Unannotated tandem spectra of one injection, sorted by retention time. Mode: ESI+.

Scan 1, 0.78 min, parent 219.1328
mz 86.0918 intensity 0.131, mz 94.0655 intensity 0.155, mz 95.0637 intensity 0.141, mz 132.0484 intensity 0.127, mz 132.1029 intensity 0.408, mz 133.1101 intensity 0.146, mz 149.1001 intensity 0.103, mz 157.0481 intensity 0.136, mz 158.0622 intensity 0.244, mz 167.0171 intensity 0.085, mz 172.8503 intensity 0.047, mz 173.1227 intensity 0.080, mz 173.1462 intensity 0.127, mz 173.1698 intensity 0.080, mz 174.1014 intensity 0.146, mz 174.1303 intensity 0.113, mz 176.1186 intensity 1.000, mz 177.1237 intensity 0.329, mz 192.1122 intensity 0.174, mz 198.0912 intensity 0.146, mz 201.1203 intensity 0.127, mz 202.0885 intensity 0.122, mz 202.1281 intensity 0.108, mz 204.1035 intensity 0.150, mz 214.1275 intensity 0.127, mz 219.1341 intensity 0.793

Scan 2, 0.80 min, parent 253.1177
mz 95.0636 intensity 0.093, mz 97.0585 intensity 0.068, mz 113.9665 intensity 0.048, mz 115.0790 intensity 0.060, mz 122.0456 intensity 0.070, mz 137.0354 intensity 0.065, mz 139.0504 intensity 0.288, mz 139.9343 intensity 0.038, mz 147.1103 intensity 0.058, mz 159.0510 intensity 0.073, mz 175.1329 intensity 0.055, mz 177.0595 intensity 0.090, mz 190.0790 intensity 0.058, mz 192.0886 intensity 0.108, mz 217.0955 intensity 0.060, mz 235.1131 intensity 0.103, mz 236.1157 intensity 0.068, mz 237.0747 intensity 0.068, mz 242.7470 intensity 0.050, mz 244.8802 intensity 0.040, mz 253.1190 intensity 1.000

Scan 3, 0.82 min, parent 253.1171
mz 97.0639 intensity 0.166, mz 101.0601 intensity 0.028, mz 113.0944 intensity 0.074, mz 120.0757 intensity 0.050, mz 121.0400 intensity 0.057, mz 129.1081 intensity 0.076, mz 139.0503 intensity 0.100, mz 146.9895 intensity 0.065, mz 149.1268 intensity 0.057, mz 159.0566 intensity 0.048, mz 177.0621 intensity 0.033, mz 178.0492 intensity 0.059, mz 180.0745 intensity 0.070, mz 183.1151 intensity 0.087, mz 191.1788 intensity 0.041, mz 192.0803 intensity 0.063, mz 192.0996 intensity 0.041, mz 195.0838 intensity 0.048, mz 197.1000 intensity 0.052, mz 208.0629 intensity 0.046, mz 225.0903 intensity 0.044, mz 231.0904 intensity 0.031, mz 235.1042 intensity 0.120, mz 238.0997 intensity 0.057, mz 250.8086 intensity 0.033, mz 253.1194 intensity 1.000

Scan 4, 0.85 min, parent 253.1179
mz 97.0564 intensity 0.042, mz 120.0799 intensity 0.046, mz 122.0675 intensity 0.048, mz 139.0304 intensity 0.060, mz 139.0491 intensity 0.127, mz 143.0873 intensity 0.046, mz 169.0899 intensity 0.060, mz 181.0565 intensity 0.064, mz 219.2043 intensity 0.032, mz 232.0176 intensity 0.046, mz 235.1089 intensity 0.099, mz 237.0375 intensity 0.028, mz 237.9613 intensity 0.038, mz 251.1208 intensity 0.026, mz 253.1186 intensity 1.000

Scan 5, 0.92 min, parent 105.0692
mz 103.0518 intensity 0.131, mz 105.0695 intensity 1.000

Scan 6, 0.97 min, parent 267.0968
mz 125.0631 intensity 0.236, mz 139.0380 intensity 0.150, mz 147.0883 intensity 0.207, mz 168.0091 intensity 0.129, mz 173.1013 intensity 0.243, mz 179.1268 intensity 0.136, mz 185.0738 intensity 0.171, mz 208.0052 intensity 0.243, mz 209.1151 intensity 0.214, mz 216.0284 intensity 0.136, mz 223.1134 intensity 0.214, mz 231.0689 intensity 0.193, mz 231.1446 intensity 0.129, mz 232.0811 intensity 0.143, mz 249.0872 intensity 0.271, mz 249.1175 intensity 0.236, mz 250.0835 intensity 0.107, mz 252.1062 intensity 0.193, mz 253.1381 intensity 0.200, mz 263.0590 intensity 0.157, mz 265.2243 intensity 0.150, mz 267.0966 intensity 1.000

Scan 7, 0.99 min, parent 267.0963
mz 95.0597 intensity 0.139, mz 111.1165 intensity 0.060, mz 121.1429 intensity 0.072, mz 130.0693 intensity 0.133, mz 138.0922 intensity 0.181, mz 139.0526 intensity 0.416, mz 173.0936 intensity 0.205, mz 184.0972 intensity 0.102, mz 185.0848 intensity 0.169, mz 191.0906 intensity 0.133, mz 209.0866 intensity 0.169, mz 221.1250 intensity 0.181, mz 230.0953 intensity 0.187, mz 249.0790 intensity 0.133, mz 249.1222 intensity 0.139, mz 249.1499 intensity 0.102, mz 249.2026 intensity 0.157, mz 251.0546 intensity 0.090, mz 252.1443 intensity 0.205, mz 256.0394 intensity 0.084, mz 267.0961 intensity 1.000

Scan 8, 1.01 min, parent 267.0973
mz 105.0650 intensity 0.103, mz 136.0625 intensity 0.095, mz 139.0522 intensity 0.082, mz 165.0667 intensity 0.121, mz 177.0965 intensity 0.099, mz 204.1431 intensity 0.078, mz 205.1060 intensity 0.125, mz 207.0988 intensity 0.065, mz 212.1503 intensity 0.112, mz 223.1047 intensity 0.095, mz 233.1171 intensity 0.086, mz 249.0832 intensity 0.108, mz 249.1492 intensity 0.056, mz 267.0979 intensity 1.000

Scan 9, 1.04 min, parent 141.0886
mz 96.0428 intensity 0.202, mz 97.0654 intensity 0.541, mz 97.1016 intensity 0.194, mz 113.0965 intensity 0.161, mz 141.0914 intensity 1.000

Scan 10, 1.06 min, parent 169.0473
mz 97.0643 intensity 0.228, mz 99.0442 intensity 0.219, mz 109.0646 intensity 0.246, mz 125.0983 intensity 0.237, mz 137.0539 intensity 0.140, mz 141.0602 intensity 0.368, mz 141.0886 intensity 0.263, mz 151.0713 intensity 0.184, mz 153.1048 intensity 0.281, mz 169.0459 intensity 1.000

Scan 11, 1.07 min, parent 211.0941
mz 105.0120 intensity 0.225, mz 105.0344 intensity 0.283, mz 105.1181 intensity 0.050, mz 123.0928 intensity 0.192, mz 149.0125 intensity 0.208, mz 149.0595 intensity 1.000, mz 150.0645 intensity 0.217, mz 193.1349 intensity 0.300, mz 193.1581 intensity 0.225, mz 194.0337 intensity 0.158, mz 195.1032 intensity 0.183, mz 205.0547 intensity 0.192, mz 211.0935 intensity 0.525

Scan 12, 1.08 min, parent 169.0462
mz 125.0583 intensity 0.229, mz 146.0374 intensity 0.203, mz 169.0487 intensity 1.000

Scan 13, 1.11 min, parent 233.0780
mz 86.0974 intensity 0.153, mz 125.1006 intensity 0.153, mz 143.1185 intensity 0.234, mz 165.0898 intensity 0.182, mz 171.1005 intensity 0.146, mz 181.0889 intensity 0.190, mz 185.0146 intensity 0.182, mz 188.0800 intensity 0.175, mz 188.1168 intensity 0.175, mz 197.1142 intensity 0.204, mz 199.0931 intensity 0.117, mz 215.1311 intensity 0.153, mz 226.1254 intensity 0.226, mz 233.0804 intensity 1.000

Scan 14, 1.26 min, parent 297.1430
mz 97.0644 intensity 0.274, mz 139.0477 intensity 0.348, mz 143.1161 intensity 0.289, mz 191.0867 intensity 0.163, mz 192.0804 intensity 0.193, mz 214.0256 intensity 0.259, mz 221.0831 intensity 0.170, mz 239.1489 intensity 0.252, mz 243.0451 intensity 0.133, mz 249.0521 intensity 0.170, mz 273.1382 intensity 0.185, mz 297.1448 intensity 1.000

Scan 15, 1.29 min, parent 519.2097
mz 132.0966 intensity 0.139, mz 188.0728 intensity 1.000, mz 189.0722 intensity 0.228, mz 205.0994 intensity 0.703, mz 205.1436 intensity 0.158, mz 206.0963 intensity 0.165, mz 225.1147 intensity 0.127, mz 239.1369 intensity 0.063, mz 245.0926 intensity 0.215, mz 245.1206 intensity 0.133, mz 251.1625 intensity 0.184, mz 309.1333 intensity 0.165, mz 309.1998 intensity 0.108, mz 312.1448 intensity 0.127, mz 315.2099 intensity 0.101, mz 316.8915 intensity 0.070, mz 337.1063 intensity 0.120, mz 403.1782 intensity 0.146, mz 516.4923 intensity 0.184, mz 517.2711 intensity 0.127

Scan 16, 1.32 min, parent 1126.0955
mz 146.0086 intensity 0.067, mz 146.0591 intensity 0.070, mz 160.0951 intensity 0.065, mz 188.0711 intensity 0.511, mz 189.0741 intensity 0.148, mz 204.9694 intensity 0.051, mz 205.0321 intensity 0.048, mz 205.0973 intensity 1.000, mz 206.1000 intensity 0.282, mz 207.1019 intensity 0.067, mz 231.9330 intensity 0.048, mz 250.9130 intensity 0.065, mz 293.0997 intensity 0.056, mz 357.9532 intensity 0.051, mz 360.1116 intensity 0.062, mz 393.2942 intensity 0.046, mz 394.0449 intensity 0.051, mz 398.1431 intensity 0.054, mz 433.9417 intensity 0.081, mz 455.8669 intensity 0.067, mz 467.1441 intensity 0.046, mz 532.1047 intensity 0.083, mz 534.3028 intensity 0.046, mz 537.2253 intensity 0.048, mz 543.0802 intensity 0.054, mz 544.0645 intensity 0.046, mz 593.2089 intensity 0.048, mz 647.0386 intensity 0.083, mz 729.1810 intensity 0.051, mz 790.0189 intensity 0.062, mz 921.6630 intensity 0.065, mz 922.0125 intensity 0.304, mz 922.1710 intensity 0.067, mz 922.6669 intensity 0.059, mz 922.9512 intensity 0.067, mz 923.0134 intensity 0.110

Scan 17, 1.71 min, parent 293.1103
mz 99.0442 intensity 0.232, mz 101.0590 intensity 0.223, mz 102.0616 intensity 0.268, mz 114.0643 intensity 0.214, mz 136.0556 intensity 0.259, mz 136.0765 intensity 0.223, mz 157.0879 intensity 0.259, mz 160.0580 intensity 0.232, mz 165.0532 intensity 0.759, mz 179.0898 intensity 0.303, mz 182.0814 intensity 0.411, mz 183.0774 intensity 0.223, mz 193.1139 intensity 0.348, mz 221.1340 intensity 0.303, mz 234.0546 intensity 0.232, mz 240.1229 intensity 0.170, mz 241.1052 intensity 0.179, mz 247.1039 intensity 0.357, mz 259.0822 intensity 0.116, mz 267.1058 intensity 0.214, mz 275.1064 intensity 0.188, mz 276.0817 intensity 0.232, mz 276.1445 intensity 0.170, mz 277.1548 intensity 0.268, mz 293.1113 intensity 1.000

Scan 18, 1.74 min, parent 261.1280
mz 131.0865 intensity 0.108, mz 139.1062 intensity 0.082, mz 159.0910 intensity 0.100, mz 167.0709 intensity 0.104, mz 183.0638 intensity 0.130, mz 183.1365 intensity 0.130, mz 201.0223 intensity 0.078, mz 207.1015 intensity 0.087, mz 220.0897 intensity 0.173, mz 225.1529 intensity 0.104, mz 227.1624 intensity 0.104, mz 233.0106 intensity 0.100, mz 242.1669 intensity 0.143, mz 242.1979 intensity 0.108, mz 244.0423 intensity 0.130, mz 245.0171 intensity 0.117, mz 245.0763 intensity 0.139, mz 245.1355 intensity 0.069, mz 246.0875 intensity 0.052, mz 248.1348 intensity 0.165, mz 249.0643 intensity 0.087, mz 259.1622 intensity 0.078, mz 261.1295 intensity 1.000

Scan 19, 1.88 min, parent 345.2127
mz 84.0254 intensity 0.052, mz 87.0720 intensity 0.121, mz 105.0282 intensity 0.207, mz 115.0896 intensity 0.319, mz 116.0658 intensity 0.216, mz 130.0984 intensity 0.293, mz 138.1026 intensity 0.216, mz 162.0586 intensity 0.147, mz 163.0819 intensity 0.259, mz 164.0778 intensity 0.086, mz 165.0896 intensity 0.267, mz 171.0976 intensity 0.259, mz 172.0546 intensity 0.198, mz 175.1207 intensity 0.233, mz 187.0678 intensity 0.293, mz 198.0908 intensity 0.259, mz 205.1173 intensity 0.181, mz 209.1239 intensity 0.267, mz 211.1043 intensity 0.233, mz 214.0281 intensity 0.129, mz 229.1477 intensity 0.190, mz 233.1960 intensity 0.138, mz 241.1204 intensity 0.155, mz 247.1225 intensity 0.198, mz 273.1113 intensity 0.181, mz 292.2610 intensity 0.172, mz 293.2116 intensity 0.138, mz 300.1715 intensity 0.207, mz 309.1673 intensity 0.164, mz 311.2192 intensity 0.207, mz 330.1323 intensity 0.155, mz 330.1866 intensity 0.181, mz 345.2139 intensity 1.000

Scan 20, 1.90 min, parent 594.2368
mz 151.0396 intensity 0.102, mz 162.0918 intensity 0.098, mz 195.0811 intensity 0.094, mz 199.1062 intensity 0.161, mz 200.1097 intensity 0.134, mz 207.1122 intensity 0.094, mz 214.0925 intensity 0.098, mz 219.1031 intensity 0.224, mz 227.1035 intensity 0.496, mz 228.1092 intensity 0.185, mz 233.0900 intensity 0.094, mz 236.0943 intensity 0.098, mz 251.0999 intensity 0.193, mz 253.1037 intensity 0.122, mz 277.0688 intensity 0.098, mz 279.1006 intensity 0.110, mz 281.1010 intensity 0.098, mz 316.1498 intensity 1.000, mz 317.1539 intensity 0.177, mz 318.1499 intensity 0.118, mz 337.1094 intensity 0.161, mz 342.1300 intensity 0.189, mz 349.2018 intensity 0.102, mz 353.0641 intensity 0.098, mz 356.0152 intensity 0.102, mz 369.1428 intensity 0.118, mz 391.2509 intensity 0.102, mz 426.6832 intensity 0.098, mz 450.2038 intensity 0.134, mz 462.1044 intensity 0.181, mz 478.1800 intensity 0.130, mz 491.5809 intensity 0.134, mz 505.2012 intensity 0.197, mz 540.9009 intensity 0.102, mz 592.2729 intensity 0.118, mz 594.2375 intensity 0.571

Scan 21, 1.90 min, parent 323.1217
mz 110.0715 intensity 1.000, mz 137.0983 intensity 0.875, mz 167.0711 intensity 0.750, mz 175.1093 intensity 0.800, mz 186.8693 intensity 0.525, mz 187.0545 intensity 0.475, mz 187.0899 intensity 0.575, mz 187.7934 intensity 0.300, mz 191.0633 intensity 0.425, mz 210.1162 intensity 0.300, mz 215.0464 intensity 0.725, mz 217.0956 intensity 0.675, mz 233.0899 intensity 0.675, mz 237.1022 intensity 0.975, mz 247.1354 intensity 0.675, mz 249.1054 intensity 0.575, mz 260.0930 intensity 0.425, mz 261.1089 intensity 0.425, mz 267.1971 intensity 0.500, mz 280.1702 intensity 0.625, mz 288.1125 intensity 0.875, mz 293.1711 intensity 0.650, mz 304.1530 intensity 0.550, mz 305.1089 intensity 0.575, mz 306.1289 intensity 0.350, mz 311.1810 intensity 0.475

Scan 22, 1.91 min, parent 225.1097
mz 112.0865 intensity 0.221, mz 119.0501 intensity 0.244, mz 137.1007 intensity 0.206, mz 138.0865 intensity 0.260, mz 152.0644 intensity 0.336, mz 206.1142 intensity 0.137, mz 209.0754 intensity 0.382, mz 210.0989 intensity 0.137, mz 225.1108 intensity 1.000

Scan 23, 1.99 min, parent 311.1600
mz 109.0930 intensity 0.246, mz 113.0730 intensity 0.228, mz 127.1130 intensity 0.158, mz 147.0641 intensity 0.324, mz 157.0851 intensity 0.175, mz 193.0443 intensity 0.175, mz 196.0833 intensity 0.254, mz 197.0354 intensity 0.219, mz 206.1051 intensity 0.158, mz 212.1006 intensity 0.351, mz 221.1484 intensity 0.219, mz 230.1645 intensity 0.316, mz 239.1790 intensity 0.175, mz 248.1721 intensity 0.211, mz 249.1582 intensity 0.167, mz 266.1590 intensity 0.202, mz 266.1814 intensity 0.184, mz 272.0261 intensity 0.149, mz 275.1289 intensity 0.254, mz 276.0910 intensity 0.167, mz 283.1306 intensity 0.263, mz 293.1465 intensity 0.184, mz 293.2045 intensity 0.167, mz 294.1259 intensity 0.167, mz 295.1207 intensity 0.158, mz 309.1565 intensity 0.158, mz 311.1573 intensity 1.000

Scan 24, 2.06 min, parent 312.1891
mz 95.0618 intensity 0.174, mz 113.0585 intensity 0.244, mz 120.0758 intensity 0.226, mz 149.0613 intensity 0.165, mz 155.0828 intensity 0.165, mz 161.0162 intensity 0.174, mz 161.1021 intensity 0.174, mz 167.0790 intensity 0.235, mz 179.0287 intensity 0.261, mz 181.0462 intensity 0.296, mz 189.8871 intensity 0.244, mz 191.1019 intensity 0.217, mz 221.1520 intensity 0.287, mz 226.1465 intensity 0.191, mz 227.1089 intensity 0.148, mz 228.0642 intensity 0.287, mz 230.1623 intensity 0.174, mz 237.2005 intensity 0.174, mz 239.1121 intensity 0.209, mz 247.1795 intensity 0.130, mz 248.1259 intensity 0.217, mz 248.1767 intensity 0.235, mz 251.1718 intensity 0.313, mz 257.1309 intensity 0.156, mz 266.1788 intensity 0.200, mz 267.1664 intensity 0.304, mz 267.2005 intensity 0.165, mz 268.2074 intensity 0.226, mz 269.1638 intensity 0.183, mz 279.1414 intensity 0.087, mz 285.1491 intensity 0.304, mz 293.1543 intensity 0.174, mz 294.1884 intensity 0.156, mz 295.1046 intensity 0.217, mz 312.1906 intensity 1.000

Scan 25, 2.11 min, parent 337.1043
mz 106.0491 intensity 0.224, mz 121.0617 intensity 0.140, mz 122.0894 intensity 0.245, mz 137.0538 intensity 0.161, mz 160.0468 intensity 0.161, mz 166.0607 intensity 0.210, mz 178.0702 intensity 0.161, mz 186.0939 intensity 0.182, mz 206.1195 intensity 0.189, mz 219.0655 intensity 0.203, mz 229.1325 intensity 0.182, mz 235.0516 intensity 0.140, mz 235.1248 intensity 0.112, mz 250.1527 intensity 0.154, mz 251.0638 intensity 0.112, mz 267.0956 intensity 0.161, mz 274.1852 intensity 0.119, mz 288.0544 intensity 0.119, mz 301.1520 intensity 0.161, mz 302.1689 intensity 0.168, mz 315.0426 intensity 0.133, mz 319.1753 intensity 0.175, mz 335.1116 intensity 0.098, mz 335.1845 intensity 0.161, mz 337.0999 intensity 1.000

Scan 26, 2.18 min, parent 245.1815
mz 86.0942 intensity 0.524, mz 93.0761 intensity 0.287, mz 101.0582 intensity 0.229, mz 112.0928 intensity 0.279, mz 119.0827 intensity 0.057, mz 121.0378 intensity 0.246, mz 185.1636 intensity 0.180, mz 186.1051 intensity 0.131, mz 193.1196 intensity 0.164, mz 194.1060 intensity 0.172, mz 199.1830 intensity 0.221, mz 200.1228 intensity 0.238, mz 211.1017 intensity 0.287, mz 211.1364 intensity 0.090, mz 221.1193 intensity 0.188, mz 227.1267 intensity 0.221, mz 245.1853 intensity 1.000

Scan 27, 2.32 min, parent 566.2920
mz 115.0854 intensity 0.153, mz 160.1151 intensity 0.162, mz 211.1105 intensity 0.241, mz 214.1158 intensity 0.148, mz 215.1282 intensity 0.134, mz 215.1486 intensity 0.120, mz 218.1149 intensity 0.125, mz 227.1116 intensity 0.111, mz 232.1392 intensity 0.120, mz 233.0716 intensity 0.278, mz 239.1457 intensity 0.208, mz 244.1297 intensity 0.120, mz 249.1241 intensity 0.111, mz 251.1263 intensity 0.625, mz 252.1217 intensity 0.181, mz 253.1132 intensity 0.120, mz 257.0540 intensity 0.144, mz 270.1447 intensity 0.130, mz 277.0952 intensity 0.120, mz 307.1541 intensity 0.120, mz 321.1577 intensity 0.139, mz 337.1130 intensity 0.153, mz 339.1454 intensity 0.208, mz 345.1683 intensity 0.134, mz 385.2134 intensity 0.157, mz 387.2001 intensity 0.125, mz 403.2301 intensity 0.190, mz 405.2395 intensity 0.153, mz 406.7723 intensity 0.116, mz 410.1895 intensity 0.171, mz 457.1475 intensity 0.120, mz 496.2413 intensity 0.120, mz 555.4293 intensity 0.153, mz 564.0468 intensity 0.125, mz 564.6144 intensity 0.125, mz 566.2917 intensity 1.000

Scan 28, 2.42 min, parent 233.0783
mz 94.0663 intensity 0.175, mz 103.0742 intensity 0.190, mz 115.0363 intensity 0.263, mz 128.1077 intensity 0.117, mz 147.1152 intensity 0.197, mz 155.1050 intensity 0.212, mz 157.0855 intensity 0.241, mz 179.1112 intensity 0.139, mz 188.1265 intensity 0.175, mz 190.1312 intensity 0.204, mz 197.1143 intensity 0.161, mz 204.1433 intensity 0.234, mz 213.9236 intensity 0.234, mz 214.1452 intensity 0.277, mz 233.0801 intensity 1.000

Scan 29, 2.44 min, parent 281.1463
mz 91.0564 intensity 0.216, mz 120.0780 intensity 0.154, mz 121.0401 intensity 0.309, mz 121.0839 intensity 0.142, mz 139.0506 intensity 0.259, mz 149.1342 intensity 0.130, mz 153.0533 intensity 0.179, mz 195.0784 intensity 0.161, mz 206.1315 intensity 0.191, mz 211.0815 intensity 0.142, mz 217.1191 intensity 0.136, mz 219.1427 intensity 0.123, mz 222.0859 intensity 0.130, mz 234.1736 intensity 0.136, mz 235.1621 intensity 0.123, mz 242.0867 intensity 0.167, mz 242.1549 intensity 0.117, mz 247.0448 intensity 0.136, mz 259.0229 intensity 0.130, mz 264.1298 intensity 0.154, mz 264.1718 intensity 0.117, mz 265.1479 intensity 0.346, mz 268.0116 intensity 0.056, mz 281.1474 intensity 1.000

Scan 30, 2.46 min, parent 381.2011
mz 139.0521 intensity 0.161, mz 153.1049 intensity 0.121, mz 156.0762 intensity 0.132, mz 165.0564 intensity 0.155, mz 167.0878 intensity 0.149, mz 182.0441 intensity 0.121, mz 183.0693 intensity 0.132, mz 197.0581 intensity 0.144, mz 207.0689 intensity 0.178, mz 209.0752 intensity 0.144, mz 211.1276 intensity 0.144, mz 218.1325 intensity 0.132, mz 221.0896 intensity 0.126, mz 242.0648 intensity 0.121, mz 247.0760 intensity 0.144, mz 262.2589 intensity 0.178, mz 263.1043 intensity 0.121, mz 266.0685 intensity 0.213, mz 269.1928 intensity 0.144, mz 285.0579 intensity 0.167, mz 299.1823 intensity 0.144, mz 308.1145 intensity 0.138, mz 322.1271 intensity 0.161, mz 325.1581 intensity 0.155, mz 334.1795 intensity 0.126, mz 345.1829 intensity 0.144, mz 347.1578 intensity 0.132, mz 363.2022 intensity 0.161, mz 364.2055 intensity 0.144, mz 364.2385 intensity 0.178, mz 365.2089 intensity 0.144, mz 376.1624 intensity 0.161, mz 379.0468 intensity 0.253, mz 379.1841 intensity 0.184, mz 379.2297 intensity 0.144, mz 381.2036 intensity 1.000

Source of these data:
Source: Homo sapiens
Mass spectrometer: maXis
Preparation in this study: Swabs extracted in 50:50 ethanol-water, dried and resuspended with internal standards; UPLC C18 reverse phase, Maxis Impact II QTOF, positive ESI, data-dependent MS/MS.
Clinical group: healthy
Time: Week 12
Method: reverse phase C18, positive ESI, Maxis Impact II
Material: skin swab, armpit
Title: Lululemon clothes study
